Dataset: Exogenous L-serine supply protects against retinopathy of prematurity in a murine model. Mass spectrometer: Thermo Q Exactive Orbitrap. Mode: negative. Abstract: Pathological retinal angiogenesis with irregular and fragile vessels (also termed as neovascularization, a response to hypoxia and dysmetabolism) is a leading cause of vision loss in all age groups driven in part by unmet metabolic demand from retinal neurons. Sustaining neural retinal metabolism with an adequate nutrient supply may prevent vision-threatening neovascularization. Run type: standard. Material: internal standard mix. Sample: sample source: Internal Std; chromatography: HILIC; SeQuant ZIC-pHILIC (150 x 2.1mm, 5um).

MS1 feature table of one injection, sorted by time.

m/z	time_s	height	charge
906.2003	770	7.7e3	-
255.8926	770	7.2e3	-
237.8820	770	7.1e3	-
185.1103	770	7.1e3	-
82.1575	770	6.0e3	-
87.2973	770	5.8e3	-
396.8238	770	5.8e3	-
81.9518	770	5.7e3	-
196.8839	772	3.5e4	-
84.7673	772	1.1e4	-
174.9773	772	1.0e4	-
134.0539	772	9.3e3	-
187.8895	772	8.4e3	-
332.8363	772	7.6e3	-
78.3925	772	7.3e3	-
97.2214	772	7.2e3	-
434.8256	772	6.8e3	-
115.5862	772	6.3e3	-
86.1880	772	6.2e3	-
187.2322	772	5.9e3	-
84.6045	772	5.7e3	-
122.0647	772	5.5e3	-
92.6898	772	5.5e3	-
69.8972	772	5.5e3	-
456.8067	773	1.9e4	-
352.8315	773	1.7e4	-
195.9302	773	1.6e4	-
247.0295	773	1.6e4	-
330.8496	773	1.5e4	-
78.3917	773	1.3e4	-
84.7668	773	1.1e4	-
462.3498	773	9.8e3	-
100.6905	773	9.4e3	-
178.9112	773	9.1e3	-
629.3066	773	8.9e3	-
238.8901	773	7.2e3	-
83.3989	773	6.1e3	-
78.3610	773	5.8e3	-
152.9160	774	2.3e4	-
276.8750	774	1.6e4	-
97.0277	774	9.9e3	-
276.8410	774	7.6e3	-
450.7993	774	6.6e3	-
828.3416	774	6.5e3	-
311.2944	774	6.1e3	-
81.5468	774	5.5e3	-
78.3934	774	5.4e3	-
88.4968	776	1.1e4	-
134.0551	776	8.6e3	-
69.9234	776	8.6e3	-
217.9074	776	8.2e3	-
157.3287	776	7.8e3	-
472.7805	777	1.5e4	-
232.8731	777	1.2e4	-
285.0093	777	1.2e4	-
100.6888	777	8.5e3	-
409.1345	777	7.9e3	-
906.1887	777	7.3e3	-
256.8984	777	7.0e3	-
336.8671	778	1.4e4	-
505.9873	778	1.0e4	-
150.9964	778	9.0e3	-
330.8500	778	8.8e3	-
158.9330	778	7.4e3	-
115.5883	778	7.0e3	-
178.8829	780	8.0e3	-
147.0294	780	6.3e3	-
314.8946	780	6.0e3	-
253.9131	781	1.5e4	-
271.9238	781	1.2e4	-
312.9712	781	8.7e3	-
276.8845	781	8.2e3	-
336.8766	781	7.8e3	-
272.9206	781	7.8e3	-
96.9503	781	7.2e3	-
426.8786	781	6.8e3	-
210.9709	781	6.4e3	-
356.0401	782	2.9e4	1
118.9972	782	1.7e4	-
259.9601	782	1.7e4	-
94.9628	782	1.6e4	-
330.8911	782	1.5e4	-
186.9635	782	1.1e4	-
439.0748	782	1.1e4	-
313.0028	782	8.4e3	-
334.8786	782	7.0e3	-
198.9530	782	6.8e3	-
114.9004	782	6.2e3	-
259.0213	784	3.6e4	-
236.9015	784	3.2e4	-
196.8935	784	2.8e4	-
209.0290	784	2.4e4	-
156.9349	784	1.4e4	-
353.0034	784	1.0e4	-
287.9522	784	9.5e3	-
409.1442	784	8.3e3	-
195.9907	784	7.5e3	-
194.9451	785	3.4e4	-
386.0324	785	3.2e4	-
237.9875	785	3.2e4	-
173.0078	785	3.0e4	-
297.9542	785	2.8e4	-
176.9346	785	2.7e4	-
129.0179	785	2.2e4	-
154.9736	785	2.1e4	-
262.9521	785	1.4e4	-
281.0297	785	1.3e4	-
296.8684	785	9.4e3	-
357.9211	785	9.1e3	-
399.9024	785	8.8e3	-
423.1601	785	8.5e3	-
366.9256	785	7.5e3	-
285.0394	785	5.8e3	-
275.9342	785	5.6e3	-
184.9842	787	1.4e4	-
274.8712	787	1.3e4	-
232.9512	787	1.2e4	-
303.0116	787	9.7e3	-
108.0410	787	8.8e3	-
78.9705	787	8.7e3	-
247.0561	787	8.1e3	-
379.9284	787	6.2e3	-
96.9853	787	6.1e3	-
219.9768	787	5.8e3	-
117.0191	787	5.4e3	-
295.9653	788	3.7e4	-
140.9815	788	2.3e4	-
149.0077	788	1.2e4	-
119.0236	788	1.2e4	-
135.0299	788	1.0e4	-
357.9463	788	8.2e3	-
152.0451	788	6.5e3	-
96.9509	788	5.9e3	-
259.9695	789	3.2e4	-
161.9925	789	8.6e3	-
279.9437	789	7.6e3	-
239.9698	789	6.6e3	-
201.9849	789	6.0e3	-
314.0176	789	5.5e3	-
372.8566	791	8.3e3	-
319.9362	791	7.8e3	-
226.9406	791	5.6e3	-
171.0662	792	3.5e4	-
133.0506	792	3.3e4	-
110.0346	792	2.8e4	-
82.0398	792	2.5e4	-
147.0662	792	2.3e4	-
175.0613	792	2.2e4	-
95.0238	792	2.1e4	-
189.0769	792	1.9e4	-
177.0768	792	1.9e4	-
82.0286	792	1.8e4	-
190.0720	792	1.6e4	-
236.9093	792	1.4e4	-
146.0709	792	1.4e4	-
138.0659	792	1.2e4	-
161.0456	792	1.1e4	-
68.0129	792	1.0e4	-
134.0709	792	9.8e3	-
135.0549	792	8.0e3	-
154.9410	792	7.8e3	-
97.0394	792	7.5e3	-
119.0601	792	6.9e3	-
243.0988	792	6.7e3	-
96.0078	792	6.7e3	-
113.0342	792	6.7e3	-
165.0767	792	6.3e3	-
193.0717	792	5.8e3	-
101.0231	792	5.8e3	-
199.0724	792	5.7e3	-
80.9639	793	3.0e4	-
159.0662	793	2.5e4	-
294.8793	793	1.9e4	-
123.0550	793	1.9e4	-
94.9957	793	1.8e4	-
198.0771	793	1.6e4	-
149.0455	793	1.6e4	-
124.0502	793	1.5e4	-
313.8895	793	1.5e4	-
213.0881	793	1.4e4	-
121.0393	793	1.4e4	-
160.0502	793	1.3e4	-
173.0819	793	1.2e4	-
116.0241	793	1.2e4	-
214.0721	793	1.1e4	-
184.0615	793	1.1e4	-
225.0882	793	9.6e3	-
188.0564	793	9.5e3	-
201.0769	793	9.2e3	-
314.8869	793	9.1e3	-
146.0345	793	8.8e3	-
185.0819	793	8.8e3	-
183.0663	793	8.6e3	-
200.0928	793	8.4e3	-
156.0553	793	8.1e3	-
93.0082	793	7.8e3	-
174.0658	793	7.6e3	-
174.0771	793	7.6e3	-
323.1675	793	6.9e3	-
203.0925	793	6.7e3	-
111.0187	793	6.7e3	-
196.0615	793	6.5e3	-
158.0709	793	5.4e3	-
216.9272	795	2.3e4	-
176.9424	795	1.2e4	-
258.9490	795	1.2e4	-
500.1509	795	7.7e3	-
341.2052	795	7.2e3	-
331.9001	795	7.1e3	-
262.0557	795	6.1e3	-
337.1831	795	5.8e3	-
261.0717	796	1.3e4	-
340.9294	796	9.7e3	-
563.1101	796	7.9e3	-
285.0191	796	6.1e3	-
106.0198	798	7.8e3	-
99.0186	798	5.4e3	-
156.9411	798	5.4e3	-
254.9199	799	1.3e4	-
156.9424	799	9.3e3	-
111.0550	799	7.7e3	-
112.0390	799	5.7e3	-
235.9120	800	2.3e4	1
390.8675	800	1.1e4	-
176.9498	800	9.2e3	-
95.9748	800	7.8e3	-
238.9091	800	5.7e3	-
425.0795	802	2.5e4	-
253.9227	802	1.8e4	-
86.0235	802	1.1e4	-
175.9451	803	1.9e4	-
189.0390	803	1.3e4	-
246.9489	803	1.2e4	-
348.9110	803	9.4e3	-
408.8777	803	8.5e3	-
132.0288	803	8.3e3	-
314.9042	803	6.9e3	-
429.0868	803	6.6e3	-
499.1485	804	3.5e4	-
513.1639	804	2.6e4	-
205.0705	804	7.3e3	-
276.8942	806	1.5e4	-
118.9502	806	6.6e3	-
345.1293	806	6.4e3	-
190.0344	806	6.4e3	-
212.0928	806	6.1e3	-
179.0184	806	5.9e3	-
337.1832	806	5.6e3	-
134.0346	807	3.1e4	-
186.0771	807	3.1e4	-
150.0658	807	3.1e4	-
105.0445	807	3.0e4	-
81.0446	807	2.9e4	-
205.0340	807	2.5e4	-
175.0613	807	2.3e4	-
162.0659	807	2.3e4	-
172.0615	807	2.2e4	-
202.0721	807	1.9e4	-
108.0190	807	1.9e4	-
144.0553	807	1.7e4	-
187.0612	807	1.7e4	-
161.0455	807	1.7e4	-
216.0878	807	1.6e4	-
228.0879	807	1.2e4	-
158.0458	807	1.2e4	-
173.0456	807	1.1e4	-
89.0133	807	1.0e4	-
204.0878	807	1.0e4	-
160.0615	807	9.4e3	-
106.0594	807	9.4e3	-
96.0554	807	9.3e3	-
133.0393	807	9.3e3	-
164.0450	807	9.1e3	-
211.0724	807	9.0e3	-
210.0772	807	8.9e3	-
161.0819	807	8.5e3	-
108.0554	807	8.2e3	-
166.0607	807	8.2e3	-
191.0925	807	8.2e3	-
230.1035	807	8.0e3	-
155.0349	807	7.6e3	-
157.0128	807	7.2e3	-
237.0882	807	7.1e3	-
162.0771	807	7.1e3	-
200.0564	807	6.9e3	-
293.1783	807	6.3e3	-
229.0831	807	6.3e3	-
134.8634	807	6.3e3	-
241.0830	807	6.1e3	-
142.0396	807	5.7e3	-
187.0723	807	5.4e3	-
84.7672	809	6.3e3	-
175.0234	810	2.3e4	-
156.9429	810	2.0e4	-
299.1477	810	9.1e3	-
94.9959	811	2.3e4	-
419.0874	811	2.0e4	-
471.1172	811	1.4e4	-
147.0283	811	1.4e4	-
267.0711	811	1.3e4	-
214.9382	811	9.4e3	-
183.0103	811	8.1e3	-
514.1663	811	6.4e3	-
194.9384	813	3.6e4	-
192.0215	813	3.3e4	-
152.9257	813	1.2e4	-
163.0234	813	8.5e3	-
313.1743	813	6.7e3	-
166.9738	817	2.5e4	-
147.0283	817	1.8e4	-
633.1260	818	2.7e4	1
244.9513	818	1.7e4	-
116.9816	818	1.5e4	-
191.0655	818	1.1e4	-
655.1081	818	1.0e4	-
244.0579	818	6.5e3	-
226.9406	820	9.3e3	-
294.9924	821	1.0e4	-
196.9030	821	6.5e3	-
193.0340	823	7.2e3	-
182.0574	824	1.2e4	-
87.0075	825	1.3e4	-
190.9709	825	1.2e4	-
179.0546	825	1.1e4	-
196.0615	825	5.7e3	-
225.0980	827	1.1e4	-
190.9698	827	1.0e4	-
173.0077	828	1.7e4	-
298.8760	828	5.7e3	-
175.0611	829	8.3e3	-
177.0391	829	5.9e3	-
241.0582	831	1.6e4	-
463.9978	831	7.2e3	-
221.0588	832	1.8e4	-
256.8945	832	1.5e4	-
117.0179	833	1.8e4	-
146.0444	833	1.6e4	-
236.9202	833	8.9e3	-
94.9629	835	2.1e4	-
158.9427	835	8.0e3	-
218.9095	835	6.3e3	-
69.9227	835	5.6e3	-
235.1691	835	5.4e3	-
94.9962	836	2.5e4	-
147.0284	836	1.9e4	-
175.0611	836	9.6e3	-
191.0665	836	9.4e3	-
224.9146	836	6.8e3	-
172.9971	838	1.1e4	-
119.0389	838	8.1e3	-
76.9809	838	6.6e3	-
154.9805	838	6.1e3	-
274.9052	839	1.2e4	-
334.8719	839	9.6e3	-
577.1254	840	7.4e3	-
121.0198	842	5.6e3	-
175.0612	843	1.3e4	-
203.0184	843	1.0e4	-
136.9607	843	7.2e3	-
108.0553	843	7.1e3	-
196.9031	843	6.8e3	-
330.8625	843	5.7e3	-
156.0554	844	6.5e3	-
78.3911	844	6.4e3	-
196.9275	846	2.1e4	-
134.0458	847	1.6e4	-
161.0454	847	8.5e3	-
284.0555	847	7.8e3	-
183.0102	847	6.5e3	-
155.0349	847	5.7e3	-
199.0723	847	5.6e3	-
203.0924	847	5.5e3	-
258.9022	849	6.2e3	-
321.1000	849	5.7e3	-
147.0285	850	1.2e4	-
230.9032	850	8.1e3	-
84.7656	850	5.9e3	-
94.9623	851	2.6e4	-
272.8686	851	5.7e3	-
74.0235	851	5.5e3	-
172.9152	853	1.6e4	-
147.0284	854	1.4e4	-
175.0613	858	1.2e4	-
162.0771	858	5.7e3	-
84.7654	861	6.0e3	-
94.9961	863	2.7e4	-
172.9979	863	1.3e4	-
119.0390	863	8.8e3	-
172.9154	867	1.8e4	-
192.9183	869	1.1e4	-
149.0454	869	9.0e3	-
118.9925	869	7.5e3	-
216.9205	869	6.7e3	-
154.9118	869	6.6e3	-
76.9568	869	6.4e3	-
149.0455	875	1.3e4	-
94.9629	876	2.0e4	-
342.9965	876	6.1e3	-
94.9958	878	2.7e4	-
154.9806	878	8.4e3	-
